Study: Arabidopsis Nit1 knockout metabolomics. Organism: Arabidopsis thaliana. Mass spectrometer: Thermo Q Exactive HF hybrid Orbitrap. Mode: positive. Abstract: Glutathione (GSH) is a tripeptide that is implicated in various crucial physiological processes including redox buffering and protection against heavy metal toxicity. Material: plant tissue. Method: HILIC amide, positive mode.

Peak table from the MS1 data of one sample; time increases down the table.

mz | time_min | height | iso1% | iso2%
92.037 | 0.04 | 9.7e5 | - | -
61.040 | 0.06 | 1.6e6 | - | -
146.064 | 0.08 | 5.2e6 | - | -
88.076 | 0.09 | 4.3e6 | - | -
146.064 | 0.11 | 5.1e6 | - | -
61.040 | 0.11 | 1.6e6 | - | -
84.045 | 0.11 | 9.5e5 | - | -
146.064 | 0.16 | 6.2e6 | - | -
88.076 | 0.16 | 4.3e6 | - | -
116.071 | 0.16 | 9.8e5 | - | -
61.040 | 0.19 | 1.5e6 | - | -
92.037 | 0.22 | 9.7e5 | - | -
88.076 | 0.27 | 4.2e6 | - | -
92.037 | 0.27 | 1.1e6 | - | -
61.040 | 0.28 | 1.7e6 | - | -
84.044 | 0.28 | 9.6e5 | - | -
88.076 | 0.35 | 4.3e6 | - | -
88.076 | 0.40 | 4.3e6 | - | -
61.040 | 0.40 | 1.7e6 | - | -
84.045 | 0.41 | 9.8e5 | - | -
122.097 | 0.41 | 8.9e5 | - | -
118.065 | 0.45 | 1.9e6 | - | -
232.120 | 0.45 | 1.1e6 | 3 | -
88.076 | 0.45 | 4.3e6 | - | -
92.037 | 0.46 | 1.1e6 | - | -
146.064 | 0.49 | 6.2e6 | - | -
146.980 | 0.49 | 1.4e6 | - | -
88.076 | 0.54 | 4.3e6 | - | -
118.065 | 0.54 | 1.9e6 | - | -
61.040 | 0.54 | 1.7e6 | 1 | -
84.045 | 0.55 | 9.3e5 | - | -
88.076 | 0.56 | 4.2e6 | - | -
130.159 | 0.56 | 1.8e6 | - | -
61.040 | 0.57 | 1.6e6 | - | -
116.071 | 0.61 | 1.1e6 | - | -
88.076 | 0.62 | 4.2e6 | - | -
144.982 | 0.65 | 2.9e6 | - | -
84.045 | 0.68 | 9.2e5 | - | -
118.065 | 0.68 | 1.8e6 | - | -
61.040 | 0.70 | 1.6e6 | - | -
118.065 | 0.73 | 1.9e6 | - | -
118.065 | 0.76 | 1.8e6 | - | -
84.044 | 0.78 | 8.7e5 | - | -
146.064 | 0.81 | 5.7e6 | - | -
102.128 | 0.81 | 4.0e6 | - | -
144.982 | 0.81 | 3.1e6 | - | -
130.159 | 0.81 | 1.6e6 | - | -
146.980 | 0.81 | 1.4e6 | - | -
92.037 | 0.81 | 1.3e6 | - | -
61.040 | 0.82 | 1.7e6 | - | -
88.076 | 0.83 | 4.2e6 | - | -
141.000 | 0.83 | 1.6e6 | - | -
118.065 | 0.83 | 1.8e6 | - | -
158.027 | 0.84 | 4.3e6 | 7 | -
610.185 | 0.86 | 2.4e6 | 52 | 34
708.512 | 0.86 | 9.0e5 | 48 | 15
647.459 | 0.86 | 8.8e5 | 51 | -
680.481 | 0.87 | 6.9e6 | 45 | 12
518.369 | 0.88 | 1.9e6 | 37 | -
608.525 | 0.88 | 1.4e6 | 39 | -
419.316 | 0.88 | 1.0e6 | 29 | -
391.285 | 0.88 | 1.0e6 | 25 | -
144.982 | 0.89 | 2.7e6 | - | -
359.280 | 0.89 | 2.0e6 | 26 | -
61.040 | 0.89 | 1.3e6 | - | -
533.280 | 0.90 | 7.3e6 | 37 | 7
88.076 | 0.90 | 3.8e6 | - | -
149.023 | 0.90 | 3.4e6 | 9 | -
376.306 | 0.90 | 2.8e6 | 24 | -
279.159 | 0.90 | 8.2e6 | 16 | -
347.243 | 0.90 | 3.8e6 | 19 | -
205.086 | 0.90 | 1.3e6 | - | -
385.199 | 0.90 | 9.0e5 | - | -
229.180 | 0.91 | 3.9e6 | 12 | -
607.292 | 0.91 | 2.3e6 | 43 | -
246.207 | 0.91 | 1.7e6 | 14 | -
231.159 | 0.91 | 1.4e6 | - | -
269.248 | 0.91 | 1.2e6 | - | -
227.201 | 0.92 | 3.4e6 | 14 | -
118.065 | 0.92 | 2.0e6 | - | -
267.172 | 0.92 | 1.8e6 | - | -
244.227 | 0.92 | 1.2e6 | - | -
249.185 | 0.92 | 9.3e5 | - | -
130.159 | 0.93 | 1.6e6 | - | -
177.055 | 0.93 | 1.0e6 | - | -
223.097 | 0.93 | 1.0e6 | - | -
160.076 | 0.94 | 6.9e6 | 12 | -
146.064 | 0.94 | 4.7e6 | - | -
195.138 | 0.94 | 1.4e6 | - | -
185.154 | 0.94 | 1.3e6 | - | -
167.143 | 0.94 | 9.1e5 | - | -
338.342 | 0.94 | 5.3e6 | 23 | -
236.113 | 0.94 | 3.8e6 | 9 | -
230.175 | 0.94 | 2.2e6 | 12 | -
213.149 | 0.94 | 1.2e6 | - | -
277.128 | 0.94 | 9.5e5 | - | -
159.065 | 0.94 | 9.4e5 | - | -
181.122 | 0.94 | 9.1e5 | - | -
187.127 | 0.95 | 6.1e6 | - | -
228.196 | 0.95 | 4.2e6 | 14 | -
